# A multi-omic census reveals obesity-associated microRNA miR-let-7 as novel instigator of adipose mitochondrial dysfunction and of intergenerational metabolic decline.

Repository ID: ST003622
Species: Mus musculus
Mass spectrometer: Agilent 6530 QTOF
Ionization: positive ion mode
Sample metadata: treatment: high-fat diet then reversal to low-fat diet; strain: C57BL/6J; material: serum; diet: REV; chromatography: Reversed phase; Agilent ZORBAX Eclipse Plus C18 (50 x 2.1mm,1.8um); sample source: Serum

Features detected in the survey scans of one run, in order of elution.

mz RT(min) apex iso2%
332.331 8.35 1.8e3 -
478.329 8.35 1.0e3 -
114.068 8.36 1.8e3 -
459.276 8.36 9.1e2 -
894.485 8.37 1.1e3 -
118.086 8.38 1.9e3 -
943.987 8.38 1.4e3 -
455.293 8.38 1.1e3 -
140.068 8.38 8.7e2 -
150.029 8.38 7.9e2 -
118.119 8.38 7.1e2 -
900.449 8.38 9.0e2 -
276.167 8.38 8.6e2 -
426.312 8.38 8.1e2 -
458.282 8.40 1.6e3 -
393.294 8.40 7.1e2 -
443.313 8.40 1.2e3 -
71.086 8.41 3.5e3 -
388.394 8.41 2.5e3 -
360.345 8.41 7.1e2 -
335.222 8.42 1.1e3 -
389.392 8.42 9.8e2 -
149.123 8.42 9.2e2 -
473.271 8.42 7.6e2 -
394.351 8.42 7.6e2 -
158.155 8.42 6.7e2 -
983.713 8.43 7.8e2 -
435.336 8.43 8.3e2 -
485.189 8.44 7.9e2 -
239.150 8.44 7.1e2 -
121.140 8.44 2.0e3 -
128.152 8.44 7.5e2 -
294.180 8.45 7.9e2 -
147.982 8.45 7.2e2 -
678.478 8.45 6.9e2 -
124.087 8.46 7.1e2 -
64.079 8.47 9.0e2 -
435.327 8.47 7.9e2 -
906.825 8.47 7.9e2 -
298.342 8.47 7.6e2 -
922.786 8.47 7.1e2 -
417.301 8.48 1.8e3 -
458.280 8.48 1.7e3 -
480.234 8.48 1.5e3 -
122.091 8.48 1.4e3 -
703.475 8.48 1.2e3 -
273.166 8.48 7.1e2 -
377.230 8.48 6.7e2 -
458.285 8.49 1.8e3 -
150.026 8.49 1.1e3 -
663.452 8.49 9.3e2 -
448.351 8.49 9.0e2 -
678.478 8.49 8.3e2 -
450.325 8.49 6.9e2 -
915.409 8.50 8.5e2 -
305.168 8.50 6.8e2 -
293.175 8.51 3.8e3 -
145.080 8.51 1.6e3 -
456.305 8.51 7.2e2 -
418.302 8.51 7.0e2 -
447.346 8.51 2.2e3 -
122.094 8.51 1.6e3 -
899.449 8.51 1.3e3 -
352.338 8.51 1.0e3 -
136.054 8.51 8.6e2 -
147.078 8.52 8.4e2 -
450.320 8.52 6.9e2 -
340.360 8.53 1.7e3 -
217.104 8.53 1.7e3 -
85.102 8.53 2.6e3 -
145.113 8.53 9.5e2 -
217.107 8.55 1.3e3 -
407.202 8.55 7.0e2 -
249.205 8.55 1.3e3 -
215.124 8.55 7.3e2 -
271.187 8.56 2.0e3 -
57.071 8.56 1.2e3 -
435.336 8.56 8.4e2 -
100.183 8.56 6.7e2 -
276.169 8.57 1.3e3 -
459.272 8.57 8.2e2 -
360.340 8.57 6.8e2 -
64.082 8.58 8.8e2 -
455.298 8.59 1.8e3 -
391.285 8.59 1.7e3 -
128.153 8.59 7.2e2 -
471.266 8.59 9.0e2 -
535.400 8.59 7.6e2 -
229.276 8.59 7.2e2 -
128.149 8.59 6.9e2 -
242.926 8.60 1.2e3 -
405.297 8.60 1.4e3 -
257.302 8.60 1.2e3 -
136.053 8.60 7.7e2 -
810.556 8.60 7.4e2 -
145.080 8.61 1.7e3 -
498.905 8.61 1.4e3 -
443.310 8.61 1.1e3 -
634.880 8.61 1.1e3 -
363.216 8.61 7.1e2 -
360.339 8.61 6.9e2 -
182.188 8.62 1.4e3 -
227.124 8.62 1.4e3 -
352.336 8.63 7.8e2 -
362.927 8.64 1.8e3 -
443.301 8.65 1.2e3 -
501.163 8.65 8.6e2 -
182.192 8.65 8.6e2 -
998.695 8.65 6.9e2 -
304.300 8.66 7.6e2 -
195.126 8.66 7.3e2 -
64.079 8.66 8.3e2 -
471.275 8.66 7.0e2 -
263.077 8.66 7.0e2 -
405.295 8.67 1.5e3 -
294.179 8.67 1.1e3 -
261.133 8.67 1.0e3 -
158.152 8.67 9.0e2 -
425.360 8.67 7.6e2 -
59.061 8.67 1.2e3 -
663.448 8.67 1.0e3 -
861.626 8.67 7.1e2 -
473.273 8.68 8.3e2 -
298.344 8.68 6.7e2 -
145.114 8.69 1.1e3 -
149.123 8.69 7.1e2 -
121.140 8.70 2.1e3 -
217.104 8.70 1.4e3 -
468.419 8.70 2.4e3 -
634.876 8.70 1.1e3 -
540.448 8.70 9.9e2 -
332.329 8.70 7.4e2 -
304.296 8.70 6.7e2 -
406.203 8.71 1.7e3 -
480.234 8.71 1.5e3 -
361.220 8.71 7.2e2 -
145.079 8.71 1.9e3 -
435.331 8.71 1.0e3 -
352.340 8.71 7.9e2 -
496.421 8.71 7.7e2 -
383.205 8.72 1.5e3 -
485.193 8.72 1.4e3 -
1013.671 8.72 8.0e2 -
899.439 8.72 1.1e3 -
408.364 8.72 7.5e2 -
443.305 8.73 1.4e3 -
294.938 8.73 1.3e3 -
448.346 8.73 8.2e2 -
999.689 8.74 8.0e2 -
304.302 8.74 7.3e2 -
263.075 8.74 8.6e2 -
360.344 8.74 8.1e2 -
122.093 8.75 1.4e3 -
452.393 8.75 8.5e2 -
227.127 8.75 1.2e3 -
257.303 8.75 8.4e2 -
100.156 8.76 1.5e3 -
294.183 8.76 9.0e2 -
128.150 8.76 8.9e2 -
149.120 8.76 7.5e2 -
434.334 8.76 4.0e3 -
276.166 8.76 1.0e3 -
426.308 8.76 9.2e2 -
342.372 8.77 1.5e3 -
217.107 8.77 1.5e3 -
114.067 8.77 1.2e3 -
147.079 8.77 9.6e2 -
997.693 8.78 9.3e2 -
229.272 8.78 8.7e2 -
178.120 8.78 7.1e2 -
261.134 8.79 9.0e2 -
598.631 8.79 7.9e2 -
150.025 8.79 9.9e2 -
136.054 8.79 7.8e2 -
480.240 8.80 1.4e3 -
360.337 8.80 7.9e2 -
634.454 8.80 7.7e2 -
943.992 8.81 2.3e3 -
405.300 8.81 1.5e3 -
64.082 8.81 8.8e2 -
100.185 8.81 8.2e2 -
598.623 8.81 8.1e2 -
271.154 8.81 7.1e2 -
417.300 8.82 1.8e3 -
452.518 8.82 9.6e2 -
274.277 8.82 9.1e2 -
997.701 8.82 8.0e2 -
456.315 8.82 7.8e2 -
906.823 8.82 6.7e2 -
122.094 8.83 1.5e3 -
276.170 8.83 9.6e2 -
135.003 8.83 8.0e2 -
900.431 8.83 6.8e2 -
766.529 8.83 9.1e2 -
124.086 8.83 7.1e2 -
722.505 8.84 1.1e3 -
496.419 8.84 9.3e2 -
294.179 8.84 8.7e2 -
349.237 8.84 8.0e2 -
273.169 8.84 6.7e2 -
540.445 8.84 6.7e2 -
229.271 8.85 8.0e2 -
459.281 8.85 7.5e2 -
407.210 8.85 7.5e2 -
369.288 8.85 7.2e2 -
997.689 8.85 8.4e2 -
263.080 8.85 7.8e2 -
455.310 8.86 1.5e3 -
458.285 8.86 1.4e3 -
434.191 8.86 6.8e2 -
145.078 8.87 2.0e3 -
261.132 8.87 1.2e3 -
184.986 8.87 1.2e3 -
121.173 8.87 9.5e2 -
810.553 8.87 7.7e2 -
426.317 8.87 7.5e2 -
100.182 8.87 8.2e2 -
403.230 8.88 1.2e3 -
663.457 8.88 9.6e2 -
158.154 8.88 8.3e2 -
672.522 8.88 9.6e2 -
425.213 8.89 1.5e3 -
678.474 8.90 9.1e2 -
304.298 8.90 7.9e2 -
368.426 8.90 7.9e2 -
634.447 8.90 7.8e2 -
340.358 8.90 2.0e3 -
403.233 8.91 8.0e2 -
195.123 8.91 8.6e2 -
217.105 8.92 1.5e3 -
328.385 8.92 7.3e2 -
480.235 8.92 1.7e3 -
391.285 8.92 1.6e3 -
147.981 8.92 1.3e3 -
182.190 8.92 1.1e3 -
121.170 8.92 1.1e3 -
628.499 8.92 9.4e2 -
430.915 8.93 2.1e3 -
566.890 8.93 1.7e3 -
584.476 8.93 1.4e3 -
485.191 8.93 1.4e3 -
294.940 8.93 1.1e3 -
362.929 8.93 1.9e3 -
405.304 8.93 1.2e3 -
273.166 8.93 9.4e2 -
861.606 8.93 8.3e2 -
702.865 8.94 1.1e3 -
274.273 8.94 8.2e2 -
393.299 8.94 8.2e2 -
178.123 8.94 7.9e2 -
999.703 8.94 7.1e2 -
998.697 8.94 7.0e2 -
590.427 8.94 6.9e2 -
455.304 8.95 2.1e3 -
147.078 8.95 1.1e3 -
435.333 8.95 9.4e2 -
383.202 8.95 7.9e2 -
284.335 8.95 6.7e2 -
406.205 8.95 2.2e3 -
150.025 8.95 9.9e2 -
229.272 8.95 8.6e2 -
331.210 8.95 7.4e2 -
766.524 8.96 9.5e2 -
634.881 8.96 9.3e2 -
540.446 8.96 1.9e3 -
167.033 8.96 7.1e2 -
114.067 8.97 1.2e3 -
448.346 8.97 8.5e2 -
446.888 8.97 7.2e2 -
422.326 8.97 1.6e3 -
417.297 8.97 1.5e3 -
443.311 8.97 1.3e3 -
407.208 8.97 8.1e2 -
413.322 8.98 2.3e3 -
408.368 8.98 2.0e3 -
369.296 8.98 1.9e3 -
364.341 8.98 1.7e3 -
457.344 8.98 2.4e3 -
496.422 8.98 2.0e3 -
352.338 8.98 1.1e3 -
257.302 8.98 9.6e2 -
663.452 8.98 9.0e2 -
263.076 8.98 8.2e2 -
452.395 8.99 1.9e3 -
276.168 8.99 1.1e3 -
501.375 8.99 1.0e3 -
147.984 8.99 1.4e3 -
1014.672 8.99 7.0e2 -
158.966 9.00 1.4e3 -
100.156 9.00 1.4e3 -
227.128 9.00 1.4e3 -
136.055 9.00 7.2e2 -
466.533 9.00 6.7e2 -
443.305 9.01 1.2e3 -
501.165 9.01 8.9e2 -
435.334 9.02 8.4e2 -
257.305 9.02 7.1e2 -
997.692 9.03 1.4e3 -
342.369 9.03 1.3e3 -
1013.671 9.03 1.1e3 -
150.028 9.03 8.2e2 -
298.345 9.03 7.3e2 -
392.290 9.03 6.7e2 -
182.190 9.04 1.2e3 -
501.159 9.04 9.1e2 -
458.283 9.05 1.3e3 -
103.131 9.05 1.1e3 -
342.373 9.06 1.4e3 -
186.983 9.06 6.8e2 -
407.210 9.06 6.8e2 -
485.190 9.06 1.1e3 -
1014.675 9.06 7.1e2 -
422.330 9.07 1.2e3 -
368.425 9.07 8.7e2 -
426.316 9.07 8.2e2 -
894.493 9.07 8.0e2 -
959.969 9.07 6.7e2 -
263.077 9.08 9.1e2 -
158.152 9.08 8.6e2 -
261.132 9.09 1.1e3 -
257.302 9.09 8.8e2 -
915.416 9.10 8.1e2 -
143.958 9.10 7.3e2 -
352.340 9.10 7.2e2 -
509.278 9.10 7.2e2 -
406.204 9.10 1.7e3 -
498.902 9.10 1.6e3 -
485.190 9.10 1.5e3 -
121.171 9.10 1.1e3 -
998.698 9.10 8.2e2 -
332.329 9.10 7.3e2 -
458.275 9.11 1.2e3 -
663.459 9.11 1.0e3 -
147.078 9.11 9.8e2 -
360.337 9.11 8.0e2 -
100.185 9.11 8.0e2 -
195.123 9.11 7.7e2 -
251.048 9.12 1.4e3 -
340.359 9.12 1.9e3 -
327.197 9.12 8.0e2 -
304.298 9.12 7.2e2 -
100.156 9.13 1.5e3 -
57.070 9.13 1.3e3 -
663.449 9.13 9.2e2 -
294.180 9.13 7.8e2 -
900.444 9.13 6.7e2 -
634.880 9.14 1.0e3 -
341.357 9.14 7.1e2 -
766.531 9.14 8.1e2 -
215.125 9.14 7.8e2 -
239.150 9.15 6.7e2 -
114.071 9.15 1.1e3 -
150.026 9.15 7.1e2 -
352.335 9.15 6.8e2 -
426.314 9.16 7.3e2 -
443.305 9.17 1.4e3 -
678.474 9.17 7.8e2 -
417.298 9.18 1.6e3 -
90.935 9.18 7.1e2 -
158.964 9.18 1.8e3 -
448.351 9.18 7.8e2 -
459.277 9.18 7.1e2 -
894.484 9.18 6.7e2 -
257.305 9.19 9.0e2 -
121.140 9.19 2.0e3 -
100.157 9.19 1.5e3 -
147.985 9.19 1.1e3 -
64.081 9.19 9.8e2 -
455.309 9.20 1.8e3 -
560.377 9.20 7.9e2 -
340.359 9.20 1.7e3 -
406.208 9.22 1.7e3 -
443.308 9.22 1.3e3 -
417.301 9.22 1.8e3 -
391.288 9.22 9.6e2 -
565.323 9.22 9.4e2 -
128.150 9.22 7.6e2 -
455.313 9.23 1.7e3 -
899.442 9.23 1.3e3 -
393.295 9.23 7.7e2 -
294.939 9.23 1.2e3 -
943.991 9.24 2.2e3 -
362.927 9.24 1.6e3 -
229.274 9.24 7.7e2 -
634.875 9.25 1.1e3 -
360.338 9.25 7.7e2 -
722.504 9.26 8.9e2 -
430.915 9.26 2.2e3 -
261.132 9.26 1.1e3 -
770.852 9.26 8.7e2 -
326.522 9.26 7.4e2 -
810.557 9.26 7.3e2 -
200.239 9.26 6.7e2 -
257.301 9.27 7.8e2 -
64.082 9.28 1.0e3 -
273.166 9.28 1.0e3 -
360.345 9.28 6.7e2 -
471.280 9.29 7.8e2 -
702.861 9.29 1.0e3 -
426.314 9.29 9.0e2 -
